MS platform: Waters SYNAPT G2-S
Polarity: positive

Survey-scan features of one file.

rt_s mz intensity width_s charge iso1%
540 141.0119 2.4e3 16 - -
540 345.2007 2.2e3 30 - -
545 239.1139 5.4e3 12 - -
545 731.3935 4.5e3 12 3 99
545 225.1230 3.9e3 21 - -
545 120.1020 1.6e3 16 - -
545 458.4694 1.4e3 42 - -
549 152.0376 9.7e3 17 - -
549 833.2377 9.5e3 21 - -
549 834.2375 8.4e3 21 1 52
549 684.2006 7.7e3 43 - -
549 685.2013 5.9e3 47 - -
549 208.1696 4.6e3 35 - -
549 213.1234 4.6e3 47 - -
549 283.1218 4.3e3 25 - -
549 686.1999 4.2e3 38 1 54
549 235.1192 3.2e3 21 - -
549 355.0690 3.0e3 21 - -
549 281.0502 2.6e3 25 - -
549 207.0232 2.6e3 17 - -
549 361.3642 1.7e3 35 - -
549 341.0172 1.7e3 25 - -
549 823.3604 1.7e3 26 - -
549 169.1336 1.6e3 21 - -
554 195.9938 5.3e3 17 - -
554 534.2935 4.8e3 21 - -
554 246.9330 4.0e3 21 - -
554 222.0454 3.3e3 17 - -
554 444.2551 2.9e3 17 - -
554 633.2107 2.1e3 21 - -
554 334.3378 1.2e3 30 - -
554 326.3777 1.2e3 30 - -
557 212.8513 6.0e3 12 - -
557 779.1479 3.9e3 16 - -
557 156.0421 3.6e3 38 - -
557 381.2502 3.5e3 33 - -
557 780.1487 3.3e3 21 - -
557 203.9314 3.3e3 12 - -
557 781.1477 2.7e3 16 - -
557 705.1290 2.3e3 21 - -
557 482.2121 1.7e3 16 - -
557 409.1809 1.3e3 35 - -
557 321.1307 1.3e3 17 - -
562 280.0093 6.7e3 30 - -
562 241.0946 5.6e3 16 - -
562 409.2818 1.8e3 26 - -
562 365.1554 1.6e3 21 - -
562 160.9013 1.6e3 26 - -
570 310.0185 7.9e3 21 - -
570 311.9101 4.8e3 26 - -
570 407.2040 4.0e3 35 - -
575 529.8457 9.7e3 17 - -
575 667.7614 8.0e3 21 - -
575 137.0459 8.0e3 17 - -
575 846.6030 7.1e3 26 - -
575 748.6268 6.6e3 26 - -
575 808.6640 5.7e3 22 - -
575 807.6700 5.2e3 30 - -
575 845.6050 4.7e3 21 - -
575 249.0034 4.3e3 21 - -
575 747.6307 4.3e3 26 - -
575 666.6783 3.2e3 26 - -
575 222.8230 3.1e3 35 - -
575 224.8208 1.8e3 30 - -
575 827.6367 1.6e3 30 - -
578 351.0676 3.6e3 22 - -
583 835.6941 9.9e3 17 - -
583 795.7613 8.8e3 25 - -
583 735.7187 7.5e3 12 - -
583 626.7454 6.2e3 26 - -
583 192.9062 6.1e3 22 - -
583 724.7221 4.6e3 26 - -
583 822.7078 3.4e3 21 - -
583 595.7314 3.4e3 12 - -
583 246.0039 2.4e3 30 - -
587 526.7703 9.7e3 30 - -
587 762.6577 9.6e3 30 - -
587 566.7050 8.3e3 17 - -
587 746.6278 7.9e3 26 - -
587 512.7377 7.8e3 26 - -
587 414.7612 7.8e3 33 - -
587 844.6063 7.5e3 26 - -
587 764.6556 6.6e3 26 - -
587 430.7924 5.2e3 30 - -
587 528.7685 5.0e3 26 - -
587 664.6815 4.7e3 30 - -
587 568.7040 4.5e3 33 - -
587 648.6501 4.3e3 33 - -
587 650.6488 3.9e3 26 - -
587 802.5960 3.0e3 26 - -
587 706.6167 2.5e3 26 - -
587 514.7364 1.4e3 26 - -
592 316.7849 8.9e3 42 - -
592 550.6742 8.3e3 16 - -
592 468.7288 8.2e3 37 - -
592 508.6635 7.9e3 21 - -
592 372.7510 7.8e3 37 - -
592 359.9902 6.1e3 12 - -
592 606.6405 5.7e3 12 - -
592 552.6724 5.3e3 37 - -
592 510.6617 5.2e3 25 - -
592 688.5876 4.4e3 33 - -
592 608.6391 3.5e3 33 - -
592 744.5514 3.1e3 21 - -
596 320.0734 8.5e3 16 - -
596 243.9174 7.6e3 12 - -
596 358.0291 6.3e3 21 - -
596 834.3597 4.3e3 16 2 90
596 705.1302 1.9e3 16 - -
596 514.5322 1.3e3 115 - -
596 346.3094 9.3e2 21 - -
599 189.1229 7.8e3 16 - -
599 369.2485 7.6e3 46 1 28
599 236.0586 6.8e3 30 - -
599 246.0963 3.2e3 16 - -
599 170.0926 3.0e3 54 - -
599 178.1069 2.5e3 26 - -
599 534.2928 2.3e3 42 - -
599 780.1496 2.2e3 16 - -
599 321.1302 1.9e3 16 - -
599 361.3646 1.3e3 16 - -
599 453.2073 1.3e3 25 - -
604 754.7803 8.5e3 17 2 76
604 381.2496 3.5e3 37 - -
604 241.1541 2.5e3 33 - -
604 833.2476 2.2e3 21 - -
604 283.0617 2.0e3 37 - -
604 192.1229 1.7e3 30 - -
604 439.1921 1.5e3 37 - -
604 409.1816 1.4e3 51 - -
604 497.2345 1.4e3 37 - -
604 458.4710 1.1e3 21 - -
604 800.3798 1.1e3 17 - -
604 483.2191 1.1e3 25 - -
608 316.1748 6.1e3 17 - -
608 307.0433 2.3e3 42 - -
608 833.2272 1.9e3 17 - -
608 328.0178 1.5e3 30 - -
608 334.3369 1.1e3 30 - -
608 794.3469 1.1e3 22 - -
613 585.1376 8.4e3 17 - -
613 188.0918 2.4e3 43 - -
613 832.4029 1.8e3 21 - -
617 304.1971 8.3e3 16 - -
617 216.0865 7.0e3 47 - -
617 234.0969 6.4e3 43 - -
617 290.0630 5.6e3 26 - -
617 742.3369 4.7e3 30 - -
617 102.0550 4.7e3 47 - -
617 216.1228 4.6e3 21 - -
617 429.0844 3.2e3 25 - -
617 186.1057 3.1e3 42 - -
617 735.8004 3.0e3 22 2 92
617 199.1076 2.2e3 30 - -
617 357.2481 1.8e3 30 - -
617 239.1143 1.7e3 38 - -
622 283.1219 7.9e3 16 - -
622 124.0869 3.6e3 47 - -
622 265.1111 3.6e3 25 - -
622 279.6853 3.5e3 47 2 44
622 538.2058 2.3e3 26 - -
622 175.1185 2.3e3 30 - -
622 175.0716 1.6e3 30 - -
625 758.2188 9.5e3 56 - -
625 237.0863 8.7e3 16 - -
625 255.0974 8.2e3 16 - -
625 832.2380 7.0e3 56 - -
625 306.0581 6.7e3 12 - -
625 232.0810 6.6e3 16 - -
625 226.0709 6.1e3 21 - -
625 244.0756 5.6e3 26 - -
625 834.2367 5.1e3 35 - -
625 246.1811 3.9e3 30 - -
625 211.0709 3.6e3 30 - -
625 295.0087 3.0e3 25 - -
625 170.0810 2.9e3 51 - -
625 611.1813 2.1e3 114 - -
625 122.0711 1.8e3 51 - -
625 762.2196 1.6e3 63 - -
625 122.0600 1.6e3 46 - -
625 310.0806 1.5e3 21 - -
625 144.0476 1.3e3 51 - -
625 363.1578 1.1e3 16 - -
629 331.1106 7.0e3 16 1 25
629 285.0849 5.7e3 21 - -
629 157.0607 4.6e3 16 - -
629 208.1696 4.2e3 35 - -
629 192.0658 3.9e3 21 - -
629 281.0504 1.9e3 56 - -
629 612.1772 1.3e3 46 - -
629 341.0169 1.2e3 47 - -
634 180.0877 7.1e3 17 - -
634 330.0582 5.4e3 21 - -
634 511.2962 5.0e3 26 2 56
634 148.0608 4.7e3 12 - -
634 375.2121 3.6e3 21 - -
634 268.0515 3.4e3 17 - -
634 482.3069 3.0e3 26 - -
634 484.2748 2.8e3 26 - -
634 184.0905 2.7e3 52 - -
634 116.0706 2.3e3 64 - -
638 356.0845 6.3e3 30 - -
638 760.2187 6.3e3 35 - -
638 213.1234 4.7e3 38 - -
638 243.0968 4.1e3 17 - -
638 118.0861 3.3e3 56 - -
638 835.2387 2.8e3 56 - -
638 276.1174 2.0e3 22 - -
638 421.1196 1.3e3 35 - -
643 759.2187 6.5e3 35 - -
643 144.1019 5.8e3 38 - -
643 833.2395 5.2e3 72 - -
643 434.1154 3.9e3 21 - -
643 140.0708 2.8e3 33 - -
646 666.1295 5.6e3 12 - -
655 258.1341 9.8e3 21 - -
655 163.0602 9.6e3 21 - -
655 405.0081 7.7e3 21 - -
655 542.0662 5.1e3 16 - -
659 202.0709 9.8e3 16 - -
659 216.0864 8.1e3 25 - -
659 238.1182 8.0e3 16 - -
659 310.1756 7.6e3 21 - -
659 190.0975 7.4e3 16 - -
659 255.0977 5.0e3 12 - -
659 186.1064 4.6e3 12 - -
659 162.0550 4.4e3 21 - -
659 240.2321 4.3e3 56 - -
659 180.0656 4.3e3 21 - -
659 264.1065 3.9e3 21 - -
659 367.1962 3.7e3 12 - -
659 220.1077 3.2e3 30 - -
659 230.1383 3.1e3 12 - -
659 114.0547 3.1e3 17 - -
659 244.1173 2.9e3 56 - -
659 230.0975 2.7e3 68 - -
659 268.2632 2.2e3 17 - -
664 300.2024 4.6e3 60 - -
664 630.3215 2.9e3 12 - -
664 355.0691 2.4e3 77 - -
667 332.0944 4.5e3 26 - -
672 365.1278 8.8e3 35 - -
672 288.1057 7.0e3 30 - -
676 286.9893 9.3e3 16 - -
681 340.1106 3.8e3 42 - -
681 178.0584 2.8e3 35 - -
681 365.2759 1.7e3 21 - -
685 144.9273 9.6e3 21 - -
685 438.9151 8.5e3 16 - -
685 504.8861 7.5e3 16 - -
685 200.0403 6.4e3 26 - -
685 191.0399 2.5e3 21 - -
685 844.3942 2.3e3 37 - -
685 782.3288 2.1e3 25 - -
685 845.3743 2.0e3 39 - -
688 749.3680 4.0e3 17 - -
688 680.2036 3.9e3 30 - -
688 452.1352 2.2e3 25 - -
693 453.1698 7.5e3 48 - -
693 849.3988 1.8e3 21 - -
697 260.0748 5.8e3 17 - -
697 812.3941 2.1e3 21 - -
697 819.3936 1.5e3 30 - -
702 110.0712 7.6e3 22 - -
702 242.6412 7.6e3 26 - -
702 143.0315 7.0e3 22 - -
702 260.0525 6.3e3 26 - -
702 232.0821 3.2e3 39 - -
702 762.3798 2.4e3 26 - -
706 301.1508 7.5e3 18 - -
706 246.0800 3.4e3 26 - -
706 208.1692 2.8e3 113 - -
715 471.1804 8.6e3 30 - -
715 276.1439 7.6e3 35 - -
715 255.1337 6.6e3 26 - -
715 168.0657 6.2e3 25 - -
715 297.1438 5.3e3 46 - -
715 102.0549 4.6e3 30 - -
715 108.0445 4.2e3 25 - -
715 244.1177 3.5e3 21 - -
719 216.0864 9.3e3 26 - -
719 425.2377 9.0e3 21 - -
719 109.0285 8.9e3 21 - -
719 231.0429 8.2e3 18 - -
719 298.9921 7.8e3 26 - -
719 262.1282 7.6e3 30 - -
719 234.0969 7.1e3 30 - -
719 226.0698 6.7e3 39 - -
719 238.0707 5.5e3 30 - -
719 256.0813 4.8e3 43 - -
719 258.1332 4.3e3 16 - -
719 202.0709 4.1e3 35 - -
719 220.0808 3.7e3 21 - -
719 429.0899 3.5e3 25 - -
719 255.0972 2.7e3 21 - -
719 216.1230 2.7e3 35 - -
719 831.4139 2.1e3 39 - -
724 158.9509 7.8e3 21 - -
724 309.1283 6.4e3 48 - -
724 825.4020 6.1e3 23 - -
724 848.2069 4.5e3 23 - -
724 333.0851 4.1e3 51 - -
724 740.3532 3.5e3 30 - -
724 794.3942 3.5e3 26 - -
724 824.4022 2.8e3 48 - -
724 827.4061 2.8e3 43 - -
724 687.2000 2.5e3 30 - -
727 258.1096 8.5e3 65 - -
727 758.2182 8.2e3 60 - -
727 742.1975 4.8e3 26 - -
727 240.2320 4.5e3 52 - -
727 747.3737 3.8e3 48 - -
727 300.1183 3.5e3 60 - -
727 848.4075 3.1e3 26 - -
727 805.3794 2.4e3 48 - -
727 358.1057 2.1e3 26 - -
727 229.1184 1.8e3 55 - -
732 833.4033 8.7e3 14 - -
732 829.4042 3.1e3 35 1 61
732 835.4197 3.0e3 51 - -
736 147.1130 7.3e3 21 - -
736 845.3999 6.2e3 39 - -
736 791.3828 5.2e3 64 - -
736 840.4076 4.6e3 51 1 55
736 746.3804 2.7e3 51 - -
741 584.1562 9.3e3 21 - -
741 116.0705 6.2e3 21 - -
741 374.2137 5.1e3 18 - -
741 635.7691 5.0e3 21 - -
741 318.1283 3.6e3 74 - -
741 832.4067 3.0e3 39 - -
741 842.4236 1.9e3 30 - -
741 268.2632 1.7e3 34 - -
745 615.2221 8.6e3 18 - -
745 280.0957 6.0e3 25 - -
745 190.0973 4.7e3 69 - -
745 238.1181 4.4e3 65 - -
745 129.1022 3.4e3 48 - -
749 306.0755 9.0e3 21 - -
749 230.0962 4.8e3 64 - -
749 760.2022 4.0e3 26 - -
749 186.1060 3.4e3 55 - -
754 246.1810 7.5e3 18 - -
754 565.1358 4.6e3 18 - -
754 114.0547 3.1e3 18 - -
757 144.0655 7.2e3 18 - -
757 273.1435 5.5e3 12 - -
762 210.0887 6.5e3 26 - -
762 206.1514 5.1e3 73 - -
762 601.3314 4.8e3 60 - -
762 829.3864 2.8e3 30 - -
766 758.2181 7.8e3 55 - -
766 828.4133 4.9e3 47 3 83
766 828.0969 4.1e3 42 - -
766 848.1840 3.7e3 34 - -
766 761.2167 3.3e3 150 - -
771 408.2322 8.7e3 12 - -
771 848.4311 4.9e3 35 - -
771 827.9270 3.3e3 65 - -
771 244.1650 2.6e3 34 - -
771 836.4418 1.8e3 21 - -
775 775.3780 6.4e3 30 - -
775 781.3963 2.6e3 21 - -
784 771.2597 4.9e3 17 - -
784 809.9223 4.7e3 25 - -
784 810.2462 3.3e3 39 - -
787 841.7256 5.4e3 39 - -
787 810.0454 4.2e3 34 - -
787 834.4044 3.7e3 99 - -
792 263.1595 6.6e3 22 - -
792 260.1125 5.7e3 17 - -
792 242.1019 4.5e3 12 - -
792 211.1073 3.3e3 42 - -
796 818.4066 4.1e3 25 - -
801 817.4098 3.0e3 69 - -
805 328.6943 8.7e3 18 - -
805 763.3635 8.2e3 16 - -
805 846.4391 3.5e3 30 - -
805 793.5754 3.4e3 35 - -
805 827.4154 3.3e3 30 - -
809 128.0706 6.1e3 26 - -
814 806.7550 3.6e3 35 - -
817 821.3921 7.5e3 26 - -
817 834.2311 6.6e3 53 - -
817 830.1516 4.9e3 39 - -
817 809.3883 4.2e3 25 - -
822 783.2786 5.7e3 51 - -
822 844.2005 4.9e3 42 - -
822 848.5594 4.6e3 60 - -
826 801.8579 8.1e3 25 - -
826 801.7144 7.5e3 39 - -
826 770.5915 7.0e3 30 - -
826 807.6319 6.8e3 30 - -
826 756.2476 5.8e3 25 - -
826 783.3864 5.7e3 51 - -
826 801.9049 5.3e3 30 - -
826 792.5764 5.2e3 47 - -
826 803.8105 5.1e3 52 - -
826 765.1338 4.9e3 34 - -
826 771.3684 4.9e3 56 - -
